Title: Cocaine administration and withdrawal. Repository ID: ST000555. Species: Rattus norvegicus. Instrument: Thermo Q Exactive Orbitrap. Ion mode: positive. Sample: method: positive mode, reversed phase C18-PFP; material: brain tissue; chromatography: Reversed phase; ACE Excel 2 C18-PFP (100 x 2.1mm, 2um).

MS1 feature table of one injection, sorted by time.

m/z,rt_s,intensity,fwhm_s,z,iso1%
755.3,183,3.6e4,3,-,-
473.5,183,3.5e4,3,-,-
752.2,183,3.1e4,7,-,-
411.4,183,2.7e4,4,-,-
788.4,184,8.9e4,4,-,-
735.4,184,8.4e4,3,-,-
579.0,184,8.0e4,3,-,-
776.5,184,6.7e4,5,1,78
749.4,184,5.0e4,4,-,-
821.5,184,4.1e4,5,-,-
481.4,184,3.6e4,3,1,48
783.7,184,3.3e4,4,-,-
702.9,184,3.1e4,4,-,-
665.7,184,2.8e4,2,-,-
576.2,184,2.8e4,4,-,-
587.0,184,2.7e4,3,-,-
737.6,184,5.4e4,5,1,68
745.8,184,4.8e4,5,-,-
459.4,184,4.3e4,2,-,-
784.5,184,4.1e4,3,-,-
982.4,184,3.5e4,5,-,-
842.9,184,2.9e4,4,-,-
891.9,184,2.8e4,3,-,-
636.9,184,8.0e4,4,-,-
621.8,184,6.6e4,2,-,-
750.4,184,6.5e4,2,1,70
95.1,184,6.1e4,5,-,-
806.8,184,4.6e4,2,-,-
766.4,184,4.6e4,3,-,-
658.2,184,3.9e4,2,-,-
667.6,184,3.4e4,11,-,-
774.4,185,1.1e5,3,1,70
174.1,185,6.9e4,2,-,-
789.4,185,5.0e4,8,-,-
618.9,185,4.4e4,6,-,-
848.1,185,4.0e4,2,-,-
853.5,185,3.5e4,3,-,-
618.1,185,3.3e4,4,-,-
899.8,185,3.2e4,3,-,-
756.5,185,3.1e4,3,-,-
611.9,185,2.7e4,2,-,-
901.9,185,2.7e4,1,-,-
256.1,185,2.7e4,8,-,-
702.1,185,1.1e5,2,-,-
877.3,185,9.4e4,2,1,49
619.9,185,8.3e4,2,1,55
773.9,185,8.2e4,2,-,-
585.5,185,6.9e4,2,-,-
378.2,185,6.9e4,2,1,29
804.2,185,6.5e4,4,-,-
826.0,185,5.9e4,6,-,-
818.6,185,5.4e4,4,1,49
824.7,185,5.4e4,2,-,-
931.5,185,5.0e4,6,-,-
820.6,185,4.6e4,8,-,-
834.1,185,4.1e4,3,1,77
862.1,185,3.9e4,4,-,-
640.8,185,3.8e4,2,-,-
633.8,185,3.2e4,5,-,-
852.0,185,2.7e4,4,-,-
763.8,186,9.9e4,4,-,-
827.2,186,8.4e4,3,-,-
738.2,186,6.8e4,5,-,-
803.3,186,5.8e4,2,-,-
731.8,186,5.8e4,7,-,-
771.9,186,5.4e4,4,-,-
674.6,186,4.6e4,5,-,-
840.8,186,4.6e4,2,-,-
766.0,186,4.5e4,10,-,-
613.9,186,3.8e4,5,-,-
833.6,186,3.5e4,5,-,-
831.6,186,3.3e4,4,1,59
836.2,186,3.2e4,2,-,-
858.9,186,3.2e4,3,-,-
671.2,186,3.1e4,3,-,-
134.4,186,2.8e4,8,-,-
953.6,186,2.6e4,4,-,-
156.1,186,9.1e4,2,-,-
829.7,186,7.3e4,4,-,-
968.7,186,7.2e4,4,1,38
793.5,186,6.3e4,3,-,-
726.5,186,6.3e4,2,-,-
734.2,186,5.9e4,4,-,-
629.1,186,5.8e4,2,-,-
821.9,186,5.7e4,4,-,-
827.9,186,5.4e4,3,-,-
779.2,186,5.3e4,4,-,-
638.8,186,4.7e4,5,-,-
277.1,186,3.9e4,2,-,-
301.3,186,3.9e4,2,-,-
808.1,186,3.8e4,3,-,-
273.2,186,3.6e4,3,-,-
809.2,186,3.1e4,4,-,-
839.3,186,3.1e4,9,-,-
691.1,186,3.1e4,3,-,-
888.9,186,2.9e4,3,-,-
657.3,186,2.9e4,3,-,-
658.5,186,1.1e5,2,-,-
455.0,186,1.0e5,2,-,-
855.0,186,8.7e4,3,1,71
